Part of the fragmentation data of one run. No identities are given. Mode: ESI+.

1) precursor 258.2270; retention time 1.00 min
95.0916  10000
130.0487  5469
137.0131  2264
181.8328  6224
192.1310  7921
197.0079  6791
201.1887  6036
211.7705  1132
222.8343  3018
223.0482  8303
225.1424  7733
239.1483  8303
240.9797  6036
244.1191  5469

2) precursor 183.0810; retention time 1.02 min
97.9694  6055
113.9720  9152
125.0887  6479
125.9850  7321
139.9872  5913
140.9967  4787
141.9547  10000
142.9635  6055
156.1463  7184
158.9709  5350
163.9421  5210
179.0156  5774
181.0776  5913
181.1787  8168

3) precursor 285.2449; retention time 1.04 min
93.0727  6626
97.0693  5956
103.0789  10000
109.1055  4382
121.1015  4717
135.1143  6177
143.9513  4831
151.1490  5169
167.1449  5618
188.9911  4607
206.0811  4607
215.2025  6177
229.2152  4493
267.2716  5169

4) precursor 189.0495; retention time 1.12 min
84.9626  7032
105.9610  7185
113.9449  8121
115.0564  5936
118.0678  8121
119.0738  6404
121.9704  8280
142.9862  6248
143.0743  7032
146.0611  10000
153.0881  6092
165.9843  6404
167.9797  6092
187.0595  7032

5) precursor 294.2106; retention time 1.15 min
102.0937  2990
111.0976  2474
114.0916  2113
155.1163  2784
160.1354  10000
161.1365  2061
180.0664  2423
183.1018  1958
207.0482  2629
213.1659  3093
251.0075  2474
266.1088  2629
274.2244  1907
275.2195  2010

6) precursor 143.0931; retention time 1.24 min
97.9735  7072
99.9570  8624
100.0366  6210
107.0969  10000
110.0515  5691
122.9748  6035
125.0956  8105
141.0703  10000
141.0962  7930

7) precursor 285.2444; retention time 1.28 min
97.1048  7902
103.0794  7744
111.0830  7902
121.1084  8872
131.1104  8066
148.0511  6774
150.1407  10000
163.1497  6938
173.1122  7423
201.1918  8387
229.2155  7095
244.9940  7259
245.9075  6938
247.2526  10000

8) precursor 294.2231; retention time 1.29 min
117.9366  1613
141.8868  2177
157.0056  1653
160.1333  10000
161.1366  2985
162.0675  685
183.1019  1815
188.0299  1935
197.0082  1734
219.1341  1895
259.2588  1492
285.2798  1895
292.1129  2380

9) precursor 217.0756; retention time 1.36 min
107.0538  8620
131.0085  10000
154.9704  5515
170.9722  7414
174.9474  5515
174.9974  6552
176.0308  6205
193.9564  6034

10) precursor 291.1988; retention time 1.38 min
143.1269  1882
160.1348  10000
161.1417  1530
166.0538  1608
167.1197  863
213.0325  1294
214.9246  1412
228.0065  1608
245.0720  1765
252.8871  1686
269.1431  1647
273.2216  2903
275.2396  1294
276.2574  432

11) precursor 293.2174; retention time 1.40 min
100.0784  775
132.0856  1077
135.1772  724
139.0426  892
139.1506  859
158.1209  1279
160.0598  808
160.1366  10000
161.1394  2070
162.0625  825
232.0627  875
233.0702  926
273.2199  1852
274.2105  724

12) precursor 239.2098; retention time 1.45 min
98.9569  6810
100.9923  6522
112.0310  4491
119.0089  4780
131.0040  6522
170.9800  6233
171.9780  4927
181.0843  10000
181.1123  1739
198.9685  4638
200.9579  6957
219.9305  5797
237.0733  4058
237.2174  4927

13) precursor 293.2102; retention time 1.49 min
102.0972  3294
134.0508  2440
136.0418  2317
139.0374  4635
142.1266  2135
143.1271  2745
159.1199  2317
160.1354  10000
161.1445  2500
162.1399  2561
255.2410  2623
273.2271  2623
274.2374  3233
275.0816  2623

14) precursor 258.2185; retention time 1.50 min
97.1090  7272
105.9941  5272
113.0592  7090
131.1066  9456
149.1406  10000
152.0563  7272
158.9995  4543
173.1518  6727
190.0577  1090
242.1591  7272
243.1200  2727

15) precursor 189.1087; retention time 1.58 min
116.0537  4207
118.9505  4207
118.9700  2539
128.9714  3889
132.0699  2539
144.9829  3254
148.9730  2856
149.9679  10000
155.1044  4207
161.9615  3333
170.1123  3254
170.9828  3572
178.8248  5396
187.0603  6509

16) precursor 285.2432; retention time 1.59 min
97.0658  4949
103.0807  8630
110.1038  5055
111.1209  7688
130.0991  5475
143.1073  7474
187.1662  4739
215.2079  5055
223.9534  5368
226.1476  6108
230.2146  5475
239.1461  6108
243.2347  4949
247.2391  10000

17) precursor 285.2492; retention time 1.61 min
103.0928  7498
104.0872  6762
109.1163  6762
110.0307  6762
187.1716  7350
195.1729  6910
200.9890  7202
205.0007  6910
215.2023  7646
227.1601  6614
243.2357  7646
253.9042  7350
265.2487  8525
266.2522  10000

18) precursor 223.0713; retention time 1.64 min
122.0763  8730
131.1088  2858
136.9787  8730
141.9605  7940
170.9749  2540
175.9781  8730
195.1278  8415
200.0676  5875
206.1991  7305
207.0602  10000
221.0386  7145

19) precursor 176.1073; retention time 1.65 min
115.0418  3306
115.0930  4133
137.0812  3306
138.1199  4463
158.1165  10000
158.9634  2727
174.1325  4050

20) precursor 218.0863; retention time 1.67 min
89.0966  8967
144.0880  7934
154.9927  7590
168.1272  6725
175.9384  10000
176.0995  9311
195.0360  7934
197.9481  8278
201.0595  5864

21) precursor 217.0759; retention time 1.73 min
82.9065  3943
101.0023  3506
113.0591  3139
113.9665  3652
138.9677  4308
144.0837  10000
145.0894  8395
147.0000  3725
173.0130  3358
174.9869  2774
175.0066  3943
199.9493  3725
201.0144  2847
212.1565  3725

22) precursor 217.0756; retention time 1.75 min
77.0336  4831
107.0888  4269
109.8805  5056
115.0653  5169
131.0245  4718
143.0799  5277
144.0837  10000
145.0858  8650
171.0997  5729
177.0117  4494
183.0968  4718
186.9267  5503
190.1591  5277
191.1097  4605

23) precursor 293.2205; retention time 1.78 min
123.0455  2217
132.1040  1730
140.1077  2433
142.1270  2757
160.1351  10000
161.1385  2974
165.0605  3407
176.1522  2055
219.1785  2595
243.9830  2920
248.0405  2757
270.9745  2379
273.2181  4055
291.0836  2649

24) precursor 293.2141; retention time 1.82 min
102.0951  3289
119.0546  3021
120.1470  3625
123.0513  3759
139.0431  7924
160.1349  10000
161.1419  5908
162.0627  3021
176.8926  3491
192.9960  3558
213.0008  3423
234.0346  3088
273.2133  4699
291.1585  3962

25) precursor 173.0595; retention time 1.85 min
127.1136  10000
150.0142  6849
153.0934  6849
153.9564  7407
154.9694  9442

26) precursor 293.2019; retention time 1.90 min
114.1301  2601
120.0794  5606
123.0462  2774
137.0648  3814
139.0405  3814
147.0444  2717
160.1351  10000
166.0891  5433
172.9057  2717
193.1287  2543
197.0309  2832
224.9879  2774
250.0757  3063
273.2141  6184

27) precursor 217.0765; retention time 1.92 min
81.0168  1250
119.9900  2064
130.0628  1191
131.0701  1395
144.0837  10000
144.1135  1425
145.0906  2616
147.0024  1511
158.9668  1425
171.0009  1598
173.1099  1395
183.1024  1366
199.9438  1308
200.8198  1366

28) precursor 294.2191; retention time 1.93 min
94.0702  3409
112.1132  2368
120.0872  4219
124.0475  2196
137.1371  2253
140.1125  2832
147.0459  2253
160.1365  10000
161.1318  4798
164.9865  2599
166.0888  2599
210.9698  2368
222.9064  3119
232.0964  4968

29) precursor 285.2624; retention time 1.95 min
112.0900  5736
116.8459  7601
135.1196  6401
151.0225  5600
171.1362  6265
195.1723  6401
199.2072  5998
209.1960  6265
224.0994  10000
237.0122  5600
238.0641  6532
265.2463  5600
283.1501  6532
283.1768  5867

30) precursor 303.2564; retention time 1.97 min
104.9967  3066
137.0620  10000
138.0731  3933
153.0689  1801
257.0786  2000
264.0230  2200
268.0770  2932
273.1180  1666
284.0247  3201
284.2460  2932
285.2803  2534
286.2828  3201
288.0937  3601

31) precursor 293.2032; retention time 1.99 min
112.0922  3670
120.1165  3164
123.0450  8737
137.0719  3925
139.0409  5441
142.1263  3417
143.0414  2848
151.0421  3860
160.1332  10000
161.0263  2785
255.9823  3482
263.1863  3607
273.0819  2976
291.0865  6709

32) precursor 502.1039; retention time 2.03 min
196.1910  4305
203.0578  9581
261.1498  4444
296.8943  5834
334.0174  6112
337.2072  5278
370.2035  5556
373.1537  7776
417.4690  4583
420.1078  6527
440.0056  5000
441.3029  10000
459.1393  7220
497.3358  4166

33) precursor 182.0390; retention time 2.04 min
114.9586  2690
115.9164  2620
116.9793  3379
122.9176  3242
125.9876  2483
137.0229  2966
141.0515  3379
141.9616  10000
145.0666  2207
159.9702  2207
165.0893  2827
165.1245  2069
179.9814  2759
180.1042  2413

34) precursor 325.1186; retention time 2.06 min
89.9439  4719
117.0977  3601
129.0956  3601
137.1395  3440
227.9797  3359
229.2193  3359
241.0888  3999
265.2532  3440
268.2758  3601
272.0404  4080
280.1678  4319
285.2783  10000
321.0424  3840
323.0493  3679

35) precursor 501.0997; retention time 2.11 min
137.0718  6778
174.9658  10000
175.0395  6778
185.8943  7794
194.9748  7963
198.0825  6778
303.1121  7457
321.2098  6778
369.1053  6947
374.3847  9490
423.0987  6778
436.9886  7284
451.1071  7794
493.8537  6947

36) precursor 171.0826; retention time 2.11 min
78.0305  4757
98.0386  5365
100.9583  6343
110.9804  3902
124.0187  3048
124.1096  2804
126.0010  3902
128.9525  5730
128.9870  5487
129.9312  5243
135.0779  6343
151.0493  4146
153.0245  3537
169.0479  10000

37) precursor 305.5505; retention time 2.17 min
137.0620  10000
149.0664  2400
163.1513  2300
203.1219  2100
206.1221  2150
209.0580  2400
211.0798  2700
246.0328  2250
252.9825  2250
258.1167  2100
267.0485  3250
268.0868  2500
303.1364  2649
303.2543  2400

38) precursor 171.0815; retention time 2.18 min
98.9610  6799
109.1030  6799
110.9721  6799
128.0172  9595
128.9917  5600
131.1089  10000
148.0563  3199
158.0975  9198
169.0523  10000

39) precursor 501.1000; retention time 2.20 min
163.0597  9215
283.1532  8828
303.1293  9414
318.1286  9215
319.0699  9806
341.2497  8435
359.2472  10000
379.9536  10000
386.0522  8435
398.1211  9607
446.5077  9806
453.1253  9607
474.3273  9806
498.1347  9806

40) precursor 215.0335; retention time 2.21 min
108.0939  7500
132.0446  5894
144.9779  5000
147.9884  7856
167.0015  10000
174.9895  6787
177.0938  6787
187.0464  8037
213.1082  2142

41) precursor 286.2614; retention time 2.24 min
98.9807  5571
103.0807  5712
193.9984  6142
223.1411  7000
231.0092  6142
237.0396  6571
243.0515  6425
243.1384  10000
247.2452  7996
253.1532  6571
257.2476  6000
266.2554  6000
267.1393  5854
284.1822  7142

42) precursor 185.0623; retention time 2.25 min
114.9564  2469
123.0818  2900
128.0418  3457
141.9592  10000
144.0331  2715
145.9547  2532
153.0583  2715
154.0675  2964
160.0625  2469
161.0661  2532
162.0626  3086
166.1309  2469
166.8601  2654
169.0853  2593

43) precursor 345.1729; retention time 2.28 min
125.0610  3076
127.0440  2781
137.0950  2722
153.0564  6626
185.0826  10000
189.0383  2722
204.8952  3018
237.0916  2544
237.1253  3313
246.1415  2603
251.1151  2959
265.1330  3076
328.1766  2959
329.1038  2722

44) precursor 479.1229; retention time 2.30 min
124.0585  3313
136.0486  3376
137.0658  3567
178.0688  3630
181.0507  4077
185.0816  5415
194.0633  3503
209.0826  5542
227.0945  10000
269.0943  3250
281.1048  8472
282.1015  3250
365.1741  3376
423.0904  3313

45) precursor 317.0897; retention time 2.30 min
109.0685  4443
138.0894  3931
151.0737  4187
154.0650  4529
167.0726  4700
197.0809  6240
199.0533  4016
205.0833  4529
225.1138  5044
227.0895  5386
235.1103  5127
251.0872  4358
281.1028  6836
315.2379  10000

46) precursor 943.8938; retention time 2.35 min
253.0960  8168
338.0916  5211
501.1768  10000
502.1886  6199
601.8999  6056
611.8120  5634
636.6450  5211
643.9565  9155
717.5743  6901
780.5638  5916
833.1653  5351
866.4969  5351
885.7160  5773
889.3026  6056

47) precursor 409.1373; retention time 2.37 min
127.1134  8680
172.9787  9811
179.0852  8303
241.1285  9811
281.8719  4152
286.1174  5471
299.1991  8680
302.9212  8869
317.0856  8869
336.3485  10000
344.9907  3018
367.2034  8869
384.2553  6414

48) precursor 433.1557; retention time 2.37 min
123.1028  6232
165.9692  7009
176.0227  5194
180.8846  4802
183.1181  5844
241.2212  4802
282.9855  4544
302.1389  10000
304.0895  5321
309.8806  5063
356.0405  5713
370.2068  7009
414.1856  5971
418.0744  7658

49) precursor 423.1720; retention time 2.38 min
89.0890  7568
127.1516  4865
287.2967  4865
288.9214  5000
291.0916  10000
311.2097  4595
313.2350  4730
354.9524  4865
357.2092  4595
377.0766  4595
379.2049  7027
383.9316  4730
408.1491  5000
410.2343  5676

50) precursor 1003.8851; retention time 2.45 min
199.1058  3057
255.0244  3801
269.9663  4712
273.1373  3472
349.9016  3555
606.9045  5371
869.2168  3140
872.1174  3057
898.0950  3884
917.6475  3057
943.9871  10000
945.0016  6279
946.0061  3306
947.0555  3718

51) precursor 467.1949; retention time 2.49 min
140.0509  8644
195.0995  7969
209.0976  6103
233.9914  8306
273.1173  6781
279.1303  6272
337.1772  6950
362.7968  6272
368.9784  7288
373.9604  7462
377.8301  8138
385.9536  6272
447.2345  8644
464.5608  10000

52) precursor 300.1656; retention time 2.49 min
130.1306  4182
144.9608  4272
150.0309  6001
207.0682  3999
207.1398  4910
220.8813  4092
225.0799  4636
239.2396  6729
243.1782  5093
257.2426  10000
258.0744  5361
259.0119  4727
271.0494  3999
285.0847  4727

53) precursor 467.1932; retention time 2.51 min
113.9832  4732
123.0496  6559
143.1409  4837
145.0782  5160
196.0734  5699
207.0624  5912
239.0684  4837
269.1035  6235
274.9949  4301
332.0227  4301
377.1920  6127
381.2026  5160
453.3233  4837
467.1885  10000

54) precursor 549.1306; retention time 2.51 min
106.0532  7677
189.0516  9645
265.1097  6786
326.0884  6964
347.0520  8036
386.1959  8214
409.3877  8036
425.0974  10000
457.2679  7677
467.1912  8750
503.1604  7323
508.9710  6964
513.2088  7500
538.7783  7500

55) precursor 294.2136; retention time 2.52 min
99.9886  3555
115.9096  3307
131.0013  3141
159.0516  4132
160.1347  10000
161.1331  4215
174.9680  3555
175.0759  3804
176.0700  3390
230.1022  3555
241.9230  3472
249.0501  3555
259.0598  3721
274.2134  4380

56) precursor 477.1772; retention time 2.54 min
121.0120  7879
151.0441  6668
163.0619  6668
165.0602  7578
177.0113  6970
243.1627  9241
273.8676  6366
290.1875  10000
292.1467  7728
321.1235  6668
373.2373  6366
382.4666  7578
391.2336  6517
412.7366  8336

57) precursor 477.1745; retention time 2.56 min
122.0827  6377
174.1007  7066
219.0840  7587
226.9619  6725
265.7520  9653
301.0745  10000
343.0934  9653
351.0192  7413
414.2584  6898
415.7624  7413
416.1479  7587
465.2176  7066
474.7862  8617
475.4238  6898

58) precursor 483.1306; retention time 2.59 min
123.0432  8854
137.0600  5901
194.0727  6883
277.0882  6556
292.0723  10000
315.1306  8199
331.0667  6719
361.1352  5901
369.6825  7538
380.1278  7211
406.1817  7211
424.0689  5082
440.9156  5573
472.1279  5901

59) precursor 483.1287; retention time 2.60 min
137.0617  9123
138.0636  5250
153.0736  5250
153.1253  5627
227.0009  5750
243.7809  5377
265.1360  5127
303.1186  7123
315.1189  10000
327.1174  5377
420.8091  6377
423.1842  6627
425.2375  5377
481.2908  9877

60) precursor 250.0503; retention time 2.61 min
95.0258  6615
112.9955  6926
178.9681  5692
179.1944  5848
184.0456  10000
193.0483  7693
195.0774  6615
201.0085  8460
202.1159  7232
212.1562  9539
227.2888  6615
231.1088  5386

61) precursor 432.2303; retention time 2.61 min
123.0454  2133
137.0577  2081
177.1201  2030
265.1685  2030
338.0953  2488
350.0953  2437
357.0400  2539
358.9640  2234
360.2394  2639
373.0955  2488
398.6887  2793
415.2524  10000
416.2562  2385
421.0132  2742

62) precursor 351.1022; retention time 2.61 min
123.0432  7117
149.0115  8458
160.1328  6732
168.0728  7307
171.9622  8844
173.9747  9229
182.9673  9039
193.8066  8458
218.1720  7117
221.0028  9039
223.7417  7307
245.9731  7883
333.2500  6922
349.1940  10000

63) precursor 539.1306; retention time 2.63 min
112.9997  7334
202.1584  6330
225.1042  7334
283.1731  7663
344.0636  10000
424.9094  6999
466.2055  9501
480.4836  7164
483.1831  6835
498.4818  8332
498.9963  8667
507.9936  7164
532.6672  9501
537.2191  6999

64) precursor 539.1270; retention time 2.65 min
261.1335  5169
267.0806  4942
285.2901  4942
295.1473  5285
297.7175  5285
331.0668  6319
373.1225  4827
384.0020  6089
395.2711  5631
422.3006  4827
481.4875  5862
498.4838  10000
498.5165  4942
510.4680  5746

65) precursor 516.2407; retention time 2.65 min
111.0474  3354
181.0185  3027
229.1196  2896
233.0308  2566
289.0670  2172
349.1801  2434
367.1769  2434
398.9591  2500
458.1415  2632
466.1541  2172
498.7209  2566
499.2735  10000
501.2661  2368
513.2864  2698

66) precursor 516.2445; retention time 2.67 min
177.1095  1958
235.0613  1830
273.1604  1958
307.1474  1830
307.1718  2128
319.9909  1830
383.0004  1915
393.2362  1830
412.2279  2213
491.0888  1830
499.2740  10000
499.3565  2554
500.2793  1873
501.2941  1830

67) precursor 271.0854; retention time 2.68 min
150.9489  7415
152.8078  1035
196.1044  7585
204.9207  8790
205.0033  8446
208.1494  6897
210.0774  4828
210.9725  9482
219.0253  10000
231.0188  7067
231.1270  7415
235.0918  3274
247.0260  6897

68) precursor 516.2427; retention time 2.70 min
177.1121  2279
213.1632  2096
219.1254  1912
243.1257  1729
287.1450  1729
305.1627  1802
308.6663  2133
350.2033  1802
420.1154  1802
455.2411  2390
468.0462  1912
499.2756  10000
499.3219  2169
500.2836  2316

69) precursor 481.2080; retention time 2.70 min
131.0562  9439
160.0472  9072
233.0581  9811
277.1014  8699
315.1221  9811
329.9994  8883
336.2610  9072
358.0183  9628
375.0930  9811
383.6627  10000
384.8602  8883
413.1252  8883
452.1808  9628
481.2057  9255

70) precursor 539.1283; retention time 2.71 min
151.0418  10000
192.0322  6093
234.9545  6718
253.1339  8440
254.1386  7969
284.9472  7814
314.0562  8904
315.1256  6873
393.2125  7969
469.0714  6251
498.5030  7660
523.1252  6406
536.2187  6718
537.2747  6406

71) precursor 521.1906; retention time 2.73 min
104.0181  5249
129.0705  5625
205.0546  5498
222.0809  5376
239.0380  5498
251.7459  5376
295.0794  5625
309.1594  9126
340.1034  6748
378.0665  5752
430.9854  5625
485.1665  5874
510.2475  10000
516.2615  6748

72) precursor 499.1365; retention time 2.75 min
151.0394  8619
161.0785  7932
168.0702  8272
203.0704  7932
265.1328  8272
336.1369  8102
340.0373  8789
400.4787  7932
410.1335  8966
447.3233  10000
448.1529  7932
460.8159  8102
481.1162  8449
496.2340  8789

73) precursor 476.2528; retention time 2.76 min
211.0757  3230
221.9860  3789
273.1077  3230
279.1394  2856
280.1540  3540
297.1432  4783
309.1979  3726
357.1678  3354
374.0570  3105
384.1461  2795
396.1537  3044
414.1046  2920
459.2863  10000
474.2618  3167

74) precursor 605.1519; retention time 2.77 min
168.0058  6218
189.0491  6218
212.0026  6218
225.0772  7704
235.0948  5542
239.1273  5815
251.1307  5949
330.1006  7301
367.1653  6083
437.5041  6083
483.7124  6218
550.7061  5676
587.0678  7435
587.3221  10000

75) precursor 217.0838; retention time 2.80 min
82.8683  5589
111.0473  4607
129.0569  4511
131.0479  4804
141.0797  4315
155.0712  4411
158.0810  4511
159.9893  4900
162.0852  4511
173.0815  10000
174.0694  4411
197.1255  3922
199.0665  4019
215.0849  3922

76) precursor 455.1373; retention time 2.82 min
181.0546  10000
182.0587  3806
198.0654  4402
209.1669  2686
215.8853  2986
227.0908  2910
239.0873  5225
261.1945  3955
301.0745  3955
322.1980  3582
335.0760  3059
376.0918  3208
380.1238  2761
381.0594  3135

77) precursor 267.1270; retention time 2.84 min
96.1346  1988
121.1018  2712
149.1280  1928
168.0237  2349
173.8853  1928
179.0105  2470
182.0612  3193
198.0233  2891
207.9770  1988
208.0344  3013
249.1049  5364
251.1273  3073
265.1068  2772
265.1414  10000

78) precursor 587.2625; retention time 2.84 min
84.0754  7303
132.0787  7303
133.0868  9045
158.0220  8568
165.0577  7774
305.1576  7774
333.1008  7619
455.2570  8252
470.7318  7619
500.2724  8097
518.6105  8097
519.7667  7774
540.2393  7458
559.1953  10000

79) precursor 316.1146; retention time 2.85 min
110.0618  5616
138.0611  6711
144.9609  5479
149.0697  6026
160.9370  10000
237.0974  6164
252.1185  6026
255.8161  6164
273.0615  6711
299.2677  6026
303.0352  8767
305.1573  6849
305.6667  9043
314.1970  6302

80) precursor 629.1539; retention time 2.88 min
151.0759  5788
181.0530  5922
223.0604  6184
263.8898  7106
321.1128  6449
371.1987  5922
373.1335  6053
543.1339  6710
553.2816  7106
567.1097  6449
599.6507  6053
615.1136  5922
619.6625  7237
627.2897  10000

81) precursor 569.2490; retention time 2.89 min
83.9788  8794
114.1065  8277
197.0807  8277
237.1127  10000
249.1203  8103
289.1106  7761
365.0632  7587
371.1030  7587
412.1224  8103
446.0276  7587
464.7647  8794
501.7914  8452
526.4983  7929
569.2456  7761

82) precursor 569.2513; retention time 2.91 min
127.1178  8544
249.1180  9088
345.1272  7817
365.9649  9267
369.0740  8360
399.1574  7996
405.0031  10000
445.1245  9088
447.1757  8360
507.1369  9631
514.2060  7817
525.5900  9088
550.3517  10000
567.1003  8724

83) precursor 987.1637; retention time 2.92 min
94.9559  1584
311.9647  1584
431.7993  1584
502.2283  1549
505.1295  10000
505.1956  1549
506.1291  4119
506.1783  1902
507.1339  2218
509.2542  1478
565.2395  1514
853.0990  1584
869.2515  1478
897.2537  1584

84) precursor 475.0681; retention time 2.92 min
133.9813  3895
137.0622  5894
157.8894  5051
175.0813  4525
195.0801  4841
240.0326  4735
247.1697  4419
285.1788  3895
297.1440  3895
311.1287  4841
361.9711  5051
392.0804  4525
398.0609  3895
473.1930  10000

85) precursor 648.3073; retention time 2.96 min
133.0901  1898
177.1172  1076
199.1026  1076
227.9037  1076
285.1280  1224
357.9685  1265
419.1483  1118
467.9633  1034
530.1521  1434
536.5953  1244
628.5305  1244
631.3521  10000
632.3564  3016
633.3462  1139

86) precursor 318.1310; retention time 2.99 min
99.0496  7425
178.0902  7425
197.1111  9393
205.0085  7425
210.1258  8636
227.0123  7425
249.9834  7724
250.1502  9093
254.1538  10000
258.0197  7879
285.1682  8785
289.1135  7724
293.0838  9393
307.6699  9093

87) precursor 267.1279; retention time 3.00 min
79.0689  3448
100.0801  3391
101.8717  2184
127.0772  2299
131.8338  1954
157.1025  2471
159.0464  1954
195.0491  3276
222.0951  3103
226.1526  2356
248.7265  2069
249.1496  3046
265.0964  2529
265.1375  10000

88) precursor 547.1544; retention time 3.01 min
107.0534  4322
206.0926  3898
246.1378  4065
307.1465  4237
348.1794  3729
383.1706  4576
391.0874  5000
459.1245  3729
462.9615  3643
526.4881  3898
527.9640  4743
544.2187  4576
544.7202  4322
547.1541  10000

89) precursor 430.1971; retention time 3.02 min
214.0525  6999
216.1100  8667
216.1293  8835
296.1975  10000
305.1271  6500
323.0836  6500
323.2267  8667
382.1391  8168
384.2231  6668
395.1829  8500
395.2818  6002
409.6892  6500
413.2454  8168
424.2234  8835

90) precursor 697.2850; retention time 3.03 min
227.0391  5488
240.1214  5098
281.9478  4606
329.1638  4703
366.3980  4801
417.2190  4508
463.1325  5293
471.2186  4606
590.7939  4313
646.0010  5098
676.3655  10000
677.3820  6175
693.3888  5585
694.4075  6077

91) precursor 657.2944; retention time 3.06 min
240.9362  7600
285.1355  10000
289.0726  7334
326.9796  6400
394.1824  7334
395.1866  6269
405.0821  6670
490.6638  6134
636.3828  6003
641.2353  6003
652.7047  5868
652.7911  8804
653.4247  9606
654.3275  8133

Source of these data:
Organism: Homo sapiens
Acquired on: maXis
Method: electrospray ionization (positive), C18 reverse phase, maXis Impact
Extract: ethanol-water (1:1)
Clinical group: healthy
Material: skin swab
Title: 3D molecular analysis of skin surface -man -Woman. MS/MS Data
